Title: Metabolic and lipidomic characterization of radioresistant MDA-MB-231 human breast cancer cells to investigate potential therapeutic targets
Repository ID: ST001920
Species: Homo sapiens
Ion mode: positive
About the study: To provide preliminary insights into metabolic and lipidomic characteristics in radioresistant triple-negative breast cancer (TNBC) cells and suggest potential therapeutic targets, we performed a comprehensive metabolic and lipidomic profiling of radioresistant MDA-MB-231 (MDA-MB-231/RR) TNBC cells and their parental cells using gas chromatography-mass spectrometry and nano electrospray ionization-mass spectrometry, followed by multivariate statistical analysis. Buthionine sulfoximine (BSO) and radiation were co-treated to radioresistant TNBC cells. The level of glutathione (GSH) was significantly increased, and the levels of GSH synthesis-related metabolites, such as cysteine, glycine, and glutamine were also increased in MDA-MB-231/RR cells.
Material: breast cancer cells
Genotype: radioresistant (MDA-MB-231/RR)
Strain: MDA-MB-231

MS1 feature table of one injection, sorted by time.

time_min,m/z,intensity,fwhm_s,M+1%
0.33,675.3,1.7e4,2,-
0.33,606.5,1.7e4,2,-
0.33,600.8,1.7e4,9,-
0.33,704.5,2.5e4,7,-
0.33,821.0,2.4e4,6,-
0.33,706.5,2.4e4,9,-
0.33,757.9,2.4e4,3,-
0.33,1037.9,2.1e4,6,-
0.33,625.5,1.9e4,6,-
0.33,829.8,1.6e4,3,-
0.33,1036.0,2.1e4,1,-
0.33,586.1,1.9e4,5,-
0.33,641.6,1.9e4,3,-
0.33,480.6,1.8e4,9,-
0.33,563.7,1.7e4,2,-
0.33,731.9,1.7e4,2,-
0.33,1033.8,1.6e4,4,-
0.34,897.5,2.2e4,7,-
0.34,811.7,2.0e4,11,-
0.34,769.3,1.9e4,2,-
0.34,591.5,1.8e4,2,-
0.34,684.9,1.6e4,6,-
0.34,1036.6,2.9e4,11,-
0.34,532.1,2.8e4,4,-
0.34,718.4,2.1e4,4,-
0.34,562.5,1.9e4,1,-
0.34,843.3,1.9e4,3,-
0.34,826.9,1.9e4,2,-
0.34,831.6,1.6e4,2,-
0.34,797.4,2.7e4,13,-
0.34,721.3,2.7e4,8,-
0.34,703.4,2.6e4,8,-
0.34,808.7,2.6e4,5,66
0.34,614.9,2.2e4,11,-
0.34,840.8,2.0e4,1,-
0.34,522.7,1.8e4,6,-
0.34,735.5,1.7e4,4,-
0.34,804.7,3.6e4,6,-
0.34,790.0,2.7e4,2,-
0.34,624.8,2.1e4,2,-
0.34,1169.3,2.0e4,7,-
0.34,791.4,1.8e4,2,-
0.34,623.1,1.7e4,2,-
0.34,807.8,1.6e4,1,-
0.34,1168.1,1.6e4,1,-
0.34,578.6,3.5e4,5,-
0.34,810.5,2.5e4,7,-
0.34,776.0,2.4e4,13,-
0.34,671.0,1.8e4,3,-
0.34,624.2,1.6e4,6,-
0.35,608.5,3.0e4,3,-
0.35,798.9,2.5e4,6,-
0.35,533.2,1.8e4,6,-
0.35,794.8,1.8e4,1,-
0.35,943.9,2.3e4,2,71
0.35,687.4,2.0e4,8,-
0.35,687.4,1.9e4,6,-
0.35,806.6,1.9e4,4,-
0.35,685.5,1.8e4,3,-
0.35,906.7,1.8e4,1,-
0.35,643.0,1.7e4,6,-
0.35,607.4,1.7e4,4,-
0.35,768.4,3.2e4,6,-
0.35,823.2,2.5e4,2,75
0.35,686.0,2.3e4,13,-
0.35,834.9,2.2e4,9,-
0.35,611.8,2.2e4,9,-
0.35,688.3,1.9e4,11,-
0.35,836.4,1.7e4,5,-
0.35,1089.1,1.7e4,2,-
0.35,585.1,3.3e4,4,-
0.35,833.3,2.4e4,2,-
0.35,1072.0,2.3e4,4,-
0.35,642.2,1.9e4,10,-
0.35,1045.2,1.8e4,3,-
0.35,577.8,1.7e4,2,-
0.35,746.5,3.4e4,9,-
0.35,1008.8,3.1e4,2,-
0.35,896.3,2.9e4,7,-
0.35,1041.5,2.0e4,2,-
0.35,808.3,1.9e4,1,-
0.35,687.0,1.9e4,7,-
0.35,523.1,1.8e4,2,-
0.35,773.6,1.7e4,5,-
0.36,608.8,3.3e4,4,-
0.36,733.6,2.8e4,6,-
0.36,797.4,2.3e4,5,-
0.36,641.1,2.2e4,2,-
0.36,564.1,2.1e4,6,-
0.36,607.9,2.1e4,11,-
0.36,590.5,1.9e4,3,-
0.36,615.4,1.8e4,3,-
0.36,762.4,3.0e4,11,-
0.36,798.3,2.9e4,7,-
0.36,1043.1,2.1e4,2,54
0.36,702.3,1.9e4,4,-
0.36,523.6,1.8e4,1,-
0.36,1071.7,1.8e4,1,-
0.36,642.2,1.7e4,2,-
0.36,676.0,1.6e4,2,-
0.36,707.7,1.6e4,3,-
0.36,815.8,2.6e4,7,-
0.36,593.6,2.6e4,11,-
0.36,627.2,2.4e4,5,-
0.36,504.6,2.0e4,6,-
0.36,719.8,1.9e4,2,-
0.36,1041.4,1.8e4,5,-
0.36,766.4,1.7e4,2,-
0.36,1043.8,1.6e4,5,-
0.36,642.6,1.6e4,2,-
0.36,576.5,2.8e4,3,-
0.36,833.0,2.6e4,13,-
0.36,834.2,2.4e4,11,-
0.36,777.3,2.2e4,11,76
0.36,809.3,2.2e4,5,-
0.36,717.9,2.0e4,1,-
0.36,622.6,1.8e4,4,-
0.36,829.0,1.7e4,1,-
0.36,843.4,1.6e4,3,-
0.36,1036.8,2.7e4,8,-
0.36,508.7,2.7e4,4,-
0.36,815.0,2.6e4,2,-
0.36,1061.1,1.8e4,1,-
0.37,1014.5,3.1e4,10,-
0.37,703.6,2.4e4,4,-
0.37,721.7,2.1e4,2,-
0.37,671.2,1.9e4,3,-
0.37,794.3,1.7e4,3,-
0.37,986.3,2.5e4,9,-
0.37,734.8,2.5e4,1,-
0.37,641.0,2.2e4,7,-
0.37,623.7,2.0e4,3,-
0.37,1072.7,1.8e4,2,-
0.37,752.4,2.3e4,3,-
0.37,1036.5,2.2e4,1,98
0.37,586.2,1.8e4,6,-
0.37,1028.4,1.7e4,5,-
0.37,537.2,1.7e4,4,-
0.37,782.6,3.0e4,14,-
0.37,823.2,2.3e4,1,74
0.37,763.8,2.1e4,1,-
0.37,826.5,1.6e4,0,-
0.37,746.6,3.5e4,7,-
0.37,783.6,2.7e4,2,-
0.37,774.5,2.4e4,9,-
0.37,685.2,2.3e4,9,-
0.37,584.8,1.9e4,1,-
0.37,830.7,1.9e4,1,-
0.37,894.7,1.7e4,1,-
0.37,622.9,1.7e4,3,-
0.37,794.9,1.6e4,4,-
0.37,1042.5,1.6e4,3,-
0.38,985.4,3.0e4,6,-
0.38,707.5,2.3e4,2,-
0.38,702.4,2.2e4,8,-
0.38,799.7,2.2e4,2,-
0.38,792.6,2.1e4,11,-
0.38,814.4,2.0e4,3,-
0.38,795.6,1.7e4,1,-
0.38,1070.9,1.6e4,6,-
0.38,592.5,2.4e4,5,-
0.38,609.6,2.3e4,2,-
0.38,643.1,1.7e4,8,-
0.38,818.0,3.6e4,7,-
0.38,684.1,2.7e4,4,-
0.38,1168.5,2.0e4,6,-
0.38,585.5,2.0e4,1,-
0.38,533.2,1.9e4,6,-
0.38,770.4,1.7e4,5,-
0.38,904.2,1.6e4,2,-
0.38,822.5,3.2e4,2,67
0.38,734.6,3.1e4,9,-
0.38,798.8,2.6e4,23,-
0.38,775.9,2.2e4,24,-
0.38,730.6,2.2e4,7,-
0.38,687.7,2.0e4,3,-
0.38,831.3,1.9e4,3,-
0.38,592.0,1.9e4,2,-
0.38,744.6,1.8e4,1,71
0.38,577.6,1.8e4,5,-
0.38,918.7,1.8e4,1,-
0.38,532.4,2.4e4,1,-
0.38,687.0,2.3e4,4,-
0.38,763.4,2.0e4,4,-
0.38,780.7,1.9e4,5,-
0.38,613.6,1.7e4,1,-
0.38,1021.0,1.7e4,1,-
0.38,1038.9,1.7e4,5,-
0.39,609.1,3.3e4,8,-
0.39,790.3,2.7e4,6,-
0.39,704.5,2.5e4,4,-
0.39,824.6,2.3e4,8,77
0.39,625.9,2.1e4,12,-
0.39,1168.3,2.0e4,5,-
0.39,564.8,2.0e4,5,-
0.39,670.8,1.9e4,5,-
0.39,1058.0,1.6e4,1,-
0.39,769.5,2.4e4,8,-
0.39,808.6,2.3e4,10,-
0.39,580.2,1.8e4,6,-
0.39,584.4,1.7e4,5,-
0.39,1104.3,1.7e4,1,-
0.39,778.4,1.7e4,5,-
0.39,987.1,1.6e4,3,-
0.39,834.7,2.4e4,11,-
0.39,799.3,2.3e4,7,-
0.39,685.5,1.9e4,1,-
0.39,1036.5,1.8e4,1,-
0.39,1056.5,1.7e4,6,66
0.39,668.0,1.6e4,2,-
0.39,733.6,3.2e4,7,-
0.39,814.5,2.4e4,7,-
0.39,1037.3,2.3e4,5,-
0.39,747.4,2.3e4,3,-
0.39,805.3,2.3e4,1,-
0.39,943.9,2.1e4,3,-
0.39,565.1,2.0e4,3,-
0.39,624.2,2.0e4,12,-
0.39,671.1,1.9e4,15,-
0.39,613.0,1.9e4,4,-
0.39,828.7,1.6e4,3,78
0.39,680.2,1.6e4,4,-
0.39,578.4,3.6e4,2,-
0.39,642.7,2.4e4,1,-
0.39,522.4,2.3e4,5,-
0.39,748.4,2.2e4,2,-
0.39,1033.3,2.1e4,6,93
0.39,1170.4,2.0e4,4,-
0.39,791.4,2.0e4,7,-
0.39,707.6,1.9e4,10,-
0.39,748.4,1.9e4,11,-
0.39,754.5,1.9e4,5,-
0.39,576.1,1.8e4,4,-
0.39,640.5,1.8e4,12,-
0.39,691.3,1.8e4,1,-
0.39,793.2,1.7e4,3,-
0.39,683.8,1.7e4,1,-
0.39,1072.7,1.7e4,3,-
0.39,550.9,1.6e4,2,-
0.40,832.9,2.5e4,13,-
0.40,816.1,2.4e4,5,-
0.40,746.7,2.4e4,1,-
0.40,790.7,2.3e4,3,-
0.40,920.4,1.8e4,4,-
0.40,1033.0,1.6e4,3,-
0.40,895.2,3.1e4,3,-
0.40,897.7,1.9e4,1,-
0.40,792.6,1.9e4,7,-
0.40,783.8,1.8e4,3,-
0.40,734.1,1.8e4,1,-
0.40,719.6,1.7e4,4,-
0.40,1015.7,1.7e4,1,-
0.40,777.4,2.4e4,4,73
0.40,607.3,2.1e4,11,-
0.40,677.1,2.0e4,8,-
0.40,744.5,2.0e4,7,-
0.40,1056.6,1.8e4,2,-
0.40,705.5,1.8e4,8,-
0.40,1027.2,1.8e4,1,-
0.40,906.1,1.7e4,1,-
0.40,1042.6,1.6e4,2,-
0.40,768.5,3.1e4,3,-
0.40,703.4,2.8e4,4,-
0.40,824.9,2.4e4,6,-
0.40,685.0,2.4e4,5,-
0.40,808.9,2.2e4,3,-
0.40,986.3,2.2e4,6,-
0.40,747.6,2.1e4,4,-
0.40,1042.0,1.9e4,8,-
0.40,1168.8,1.8e4,1,-
0.40,640.6,1.8e4,6,-
0.41,703.6,2.3e4,4,-
0.41,643.6,1.7e4,3,-
0.41,1041.3,1.7e4,5,-
0.41,1035.5,2.7e4,8,-
0.41,1039.2,2.1e4,15,-
0.41,626.0,2.0e4,1,-
0.41,676.1,1.9e4,2,-
0.41,748.1,1.8e4,4,-
0.41,792.3,1.7e4,8,-
0.41,894.4,2.4e4,5,-
0.41,586.1,2.0e4,7,-
0.41,1169.6,1.9e4,7,-
0.41,608.2,1.9e4,4,-
0.41,836.3,1.6e4,5,-
0.41,532.4,2.5e4,1,-
0.41,810.6,2.3e4,6,-
0.41,832.1,2.2e4,8,-
0.41,826.0,2.0e4,9,-
0.41,598.8,2.0e4,7,-
0.41,706.6,2.0e4,10,68
0.41,769.4,2.0e4,8,66
0.41,791.0,1.9e4,4,-
0.41,772.7,2.4e4,5,-
0.41,584.8,2.2e4,2,-
0.41,595.5,2.1e4,2,57
0.41,1038.0,2.0e4,2,-
0.41,608.1,1.8e4,1,-
0.41,830.6,1.6e4,2,-
0.42,814.7,2.9e4,8,-
0.42,576.6,2.4e4,7,-
0.42,750.2,2.2e4,2,-
0.42,784.1,2.0e4,2,-
0.42,835.9,1.8e4,4,-
0.42,600.7,1.7e4,8,-
0.42,628.0,1.7e4,4,-
0.42,1031.3,1.7e4,2,66
0.42,718.5,2.5e4,5,-
0.42,504.6,2.3e4,4,-
0.42,718.4,2.2e4,4,-
0.42,591.0,1.9e4,7,-
0.42,836.8,1.7e4,1,-
0.42,975.2,1.7e4,2,-
0.42,897.8,1.7e4,2,-
0.42,815.1,2.8e4,3,-
0.42,822.7,2.4e4,4,-
0.42,606.8,2.0e4,6,-
0.42,735.6,1.8e4,4,-
0.42,585.2,3.2e4,6,-
0.42,820.8,3.0e4,9,56
0.42,1036.8,2.9e4,2,-
0.42,612.9,2.3e4,12,-
0.42,1037.4,2.1e4,3,-
0.42,813.4,1.6e4,1,-
0.42,896.6,2.5e4,7,-
0.42,825.5,2.4e4,18,68
0.42,721.4,2.2e4,6,-
0.42,796.3,2.0e4,3,-
0.42,522.9,1.8e4,7,-
0.42,793.6,1.7e4,2,-
0.42,521.5,1.6e4,1,-
0.42,480.6,1.6e4,5,-
0.42,828.3,1.6e4,6,-
0.43,1043.6,2.0e4,3,71
0.43,806.0,1.8e4,9,-
0.43,752.4,1.8e4,6,-
0.43,630.7,1.8e4,4,-
0.43,1040.6,1.7e4,4,102
0.43,782.6,3.0e4,7,-
0.43,782.8,2.8e4,2,-
0.43,607.2,1.9e4,2,-
0.43,850.3,1.9e4,2,-
0.43,623.2,1.8e4,6,-
0.43,622.8,1.8e4,4,-
0.43,823.9,1.7e4,5,-
0.43,1044.1,1.7e4,2,95
0.43,631.4,1.6e4,1,-
0.43,615.3,1.6e4,2,-
0.43,1069.5,3.4e4,1,-
0.43,640.4,2.2e4,3,-
0.43,531.9,2.0e4,1,-
0.43,642.1,1.8e4,2,-
0.43,1071.2,1.7e4,1,-
0.43,596.8,1.7e4,2,-
0.43,749.3,1.6e4,3,-
0.43,684.1,2.0e4,9,-
0.43,812.7,2.0e4,3,-
0.43,671.8,2.0e4,2,-
0.43,773.6,1.9e4,5,-
0.43,830.9,1.9e4,2,-
0.43,752.5,1.8e4,4,-
0.43,598.9,1.6e4,3,-
0.43,595.9,2.4e4,3,-
0.43,822.9,2.2e4,6,-
0.43,598.2,1.9e4,8,-
0.43,614.0,1.8e4,5,-
0.44,734.6,2.8e4,3,-
0.44,1032.8,2.3e4,2,-
0.44,607.2,2.1e4,7,-
0.44,921.5,1.9e4,1,-
0.44,586.3,1.7e4,2,-
0.44,811.9,1.7e4,3,-
0.44,762.9,2.6e4,2,-
0.44,894.9,2.4e4,4,-
0.44,833.5,2.2e4,12,-
0.44,1071.8,2.0e4,6,-
0.44,748.5,1.9e4,1,-
0.44,706.4,1.7e4,5,-
0.44,796.0,1.9e4,7,-
0.44,592.2,1.9e4,2,-
0.44,625.3,1.9e4,1,-
0.44,480.8,1.8e4,1,-
0.44,806.7,1.8e4,2,-
0.44,831.9,1.6e4,1,-
0.44,985.5,3.4e4,2,-
0.44,592.7,2.9e4,4,-
0.44,721.4,2.8e4,5,-
0.44,985.3,2.6e4,7,-
0.44,522.6,2.2e4,10,-
0.44,504.6,2.0e4,2,-
0.44,814.2,2.0e4,3,-
0.44,718.2,2.0e4,1,-
0.44,675.7,1.8e4,1,-
0.44,775.0,2.5e4,7,-
0.44,783.6,2.4e4,5,-
0.44,805.0,2.4e4,2,-
0.44,810.8,1.9e4,4,-
0.45,746.7,3.0e4,3,-
0.45,817.6,3.0e4,8,-
0.45,833.0,2.9e4,4,-
